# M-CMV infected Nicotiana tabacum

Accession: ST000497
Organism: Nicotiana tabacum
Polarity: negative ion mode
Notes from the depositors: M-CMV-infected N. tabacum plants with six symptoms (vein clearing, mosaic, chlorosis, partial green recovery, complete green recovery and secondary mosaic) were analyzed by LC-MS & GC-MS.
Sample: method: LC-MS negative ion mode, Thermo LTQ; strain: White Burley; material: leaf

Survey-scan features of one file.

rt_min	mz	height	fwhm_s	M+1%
5.67	259.4	9.9e2	3	-
5.67	314.6	4.7e3	2	-
5.67	537.5	3.1e3	2	-
5.67	473.8	3.1e3	5	-
5.67	668.9	2.1e3	2	-
5.67	814.0	2.0e3	3	-
5.67	970.7	1.5e3	2	-
5.67	451.8	1.0e3	4	-
5.68	818.8	4.7e3	10	-
5.68	223.2	2.6e3	6	-
5.68	177.1	2.3e3	6	-
5.68	705.8	2.2e3	4	-
5.68	313.6	1.3e3	6	-
5.68	624.5	1.3e3	3	-
5.68	211.3	1.2e3	3	-
5.69	689.7	2.6e3	3	-
5.69	537.8	1.9e3	3	-
5.69	996.9	1.7e3	3	53
5.69	703.7	1.7e3	2	-
5.69	862.4	1.6e3	4	-
5.69	877.7	1.5e3	5	-
5.69	889.6	1.3e3	2	-
5.69	906.7	1.0e3	4	-
5.69	195.2	9.9e2	6	-
5.69	487.8	8.7e2	3	-
5.70	814.8	4.5e3	6	-
5.70	595.4	3.8e3	2	-
5.70	356.6	3.6e3	4	-
5.70	225.2	3.1e3	3	-
5.70	822.7	2.8e3	3	-
5.70	434.6	1.8e3	5	-
5.70	708.8	1.8e3	4	-
5.70	864.3	1.8e3	3	-
5.70	482.6	9.4e2	4	-
5.70	870.9	2.7e3	9	-
5.70	131.1	2.6e3	3	-
5.70	855.6	2.0e3	3	-
5.70	327.7	1.4e3	2	-
5.70	897.9	1.4e3	3	-
5.70	132.1	1.2e3	3	-
5.70	114.1	1.0e3	3	-
5.70	979.8	9.4e2	5	-
5.71	358.3	5.0e3	2	-
5.71	554.7	2.7e3	6	-
5.71	415.5	2.1e3	4	-
5.71	573.4	1.5e3	3	-
5.71	624.9	1.5e3	2	-
5.71	980.8	1.2e3	4	-
5.72	295.5	4.1e3	3	-
5.72	655.8	3.8e3	5	53
5.72	389.1	3.3e3	3	-
5.72	943.8	3.3e3	3	-
5.72	838.4	2.5e3	4	-
5.72	753.7	2.5e3	2	-
5.72	739.8	2.3e3	6	-
5.72	198.2	2.1e3	8	-
5.72	607.6	1.2e3	2	-
5.72	545.8	1.2e3	4	-
5.72	969.9	1.2e3	3	-
5.72	975.1	9.7e2	5	-
5.72	565.6	9.4e2	4	-
5.72	126.1	7.2e2	4	-
5.72	654.9	5.0e3	4	-
5.72	675.7	4.1e3	2	-
5.72	437.5	3.2e3	2	-
5.72	690.8	2.4e3	2	-
5.72	965.6	2.2e3	10	-
5.72	797.6	1.9e3	3	-
5.72	516.5	1.5e3	12	-
5.72	742.7	1.4e3	3	-
5.72	611.4	1.0e3	2	-
5.73	724.7	5.0e3	4	-
5.73	663.3	4.3e3	2	-
5.73	363.4	3.6e3	2	-
5.73	416.4	2.5e3	3	-
5.73	264.3	2.4e3	3	-
5.73	593.6	2.3e3	2	-
5.73	505.5	2.3e3	3	-
5.73	987.4	1.7e3	4	-
5.73	235.4	1.6e3	2	-
5.73	439.6	1.5e3	4	-
5.73	212.4	1.3e3	6	-
5.73	979.0	1.1e3	7	-
5.73	555.7	1.1e3	9	-
5.73	497.6	9.0e2	5	-
5.74	869.6	4.1e3	3	69
5.74	675.2	3.4e3	3	-
5.74	591.6	3.1e3	2	-
5.74	878.2	3.0e3	4	-
5.74	710.0	2.4e3	6	-
5.74	805.1	2.1e3	4	-
5.74	964.8	2.0e3	7	-
5.74	693.7	9.6e2	2	-
5.74	154.1	8.8e2	5	-
5.74	192.1	8.5e2	3	-
5.74	394.6	4.5e3	2	-
5.74	280.5	2.8e3	8	-
5.74	278.6	2.7e3	2	-
5.74	139.2	9.2e2	4	-
5.74	988.7	6.4e2	3	-
5.75	233.3	4.1e3	3	-
5.75	855.6	3.8e3	4	87
5.75	602.5	3.2e3	2	-
5.75	927.4	2.8e3	3	-
5.75	809.8	2.6e3	3	-
5.75	966.9	2.5e3	3	55
5.75	919.9	2.0e3	3	-
5.75	838.9	1.8e3	5	-
5.75	782.5	1.2e3	3	-
5.75	272.3	9.5e2	4	-
5.75	98.0	9.1e2	4	-
5.75	496.5	8.7e2	2	-
5.76	731.4	4.8e3	2	-
5.76	600.4	4.4e3	3	-
5.76	579.5	3.4e3	3	-
5.76	952.7	3.0e3	2	-
5.76	811.7	2.8e3	4	-
5.76	474.5	2.0e3	3	-
5.76	715.7	1.9e3	5	-
5.76	190.6	1.3e3	3	-
5.76	973.7	1.0e3	4	-
5.76	207.1	7.2e2	4	-
5.76	871.7	3.1e3	3	-
5.76	425.5	1.8e3	3	-
5.76	162.1	1.5e3	6	-
5.76	930.8	1.3e3	4	-
5.76	209.1	9.8e2	3	-
5.77	732.7	4.5e3	12	-
5.77	381.4	2.7e3	13	-
5.77	407.5	2.2e3	10	-
5.77	999.7	2.2e3	2	-
5.77	631.2	2.1e3	3	-
5.77	368.4	2.1e3	3	-
5.77	596.5	1.7e3	5	-
5.77	919.6	1.6e3	4	-
5.77	694.8	1.6e3	4	-
5.77	864.6	1.6e3	4	-
5.77	435.6	1.5e3	7	-
5.77	434.5	1.5e3	11	-
5.77	902.9	9.9e2	3	-
5.77	605.3	8.1e2	3	-
5.78	308.5	2.0e3	2	-
5.78	931.6	1.9e3	4	55
5.78	625.0	1.6e3	3	-
5.78	706.8	1.4e3	3	-
5.78	128.2	1.3e3	4	-
5.78	214.3	1.2e3	4	-
5.78	335.5	9.6e2	4	-
5.79	935.3	3.0e3	8	-
5.79	984.4	2.5e3	5	-
5.79	857.7	2.1e3	5	-
5.79	553.5	1.9e3	2	-
5.79	810.7	1.7e3	3	-
5.79	144.1	1.4e3	6	-
5.79	981.4	1.3e3	7	-
5.79	812.7	1.2e3	7	-
5.79	891.8	1.1e3	3	-
5.79	807.7	4.0e3	12	-
5.79	544.4	3.4e3	3	-
5.79	259.3	2.6e3	2	-
5.79	709.1	2.6e3	3	-
5.79	545.5	2.3e3	2	-
5.79	412.2	2.3e3	3	38
5.79	911.6	2.1e3	12	-
5.79	983.4	2.0e3	6	-
5.79	787.7	2.0e3	3	-
5.79	725.7	2.0e3	2	65
5.79	971.4	1.6e3	9	-
5.79	642.6	1.6e3	3	-
5.79	328.5	1.6e3	3	-
5.79	290.1	8.1e2	3	-
5.80	406.6	4.7e3	9	-
5.80	703.0	3.0e3	3	-
5.80	801.9	2.1e3	6	-
5.80	809.6	2.0e3	4	-
5.80	679.2	1.8e3	4	-
5.80	851.7	1.6e3	3	-
5.80	379.6	1.6e3	3	-
5.80	683.0	1.5e3	15	-
5.80	908.6	1.4e3	2	-
5.80	421.4	1.3e3	4	-
5.80	967.5	1.3e3	3	-
5.80	85.0	1.3e3	14	-
5.80	169.1	1.2e3	7	-
5.80	120.1	1.2e3	5	-
5.80	479.5	1.1e3	7	-
5.80	962.5	8.1e2	6	-
5.81	779.5	4.9e3	6	-
5.81	226.3	2.8e3	12	-
5.81	205.3	2.2e3	3	-
5.81	610.7	2.1e3	11	-
5.81	299.4	1.7e3	10	-
5.81	870.6	1.6e3	3	-
5.81	657.6	1.2e3	3	-
5.81	933.6	1.2e3	3	-
5.81	686.6	1.0e3	6	-
5.81	340.5	1.0e3	3	-
5.81	235.3	9.1e2	5	-
5.82	314.5	3.0e3	5	-
5.82	387.4	1.5e3	4	-
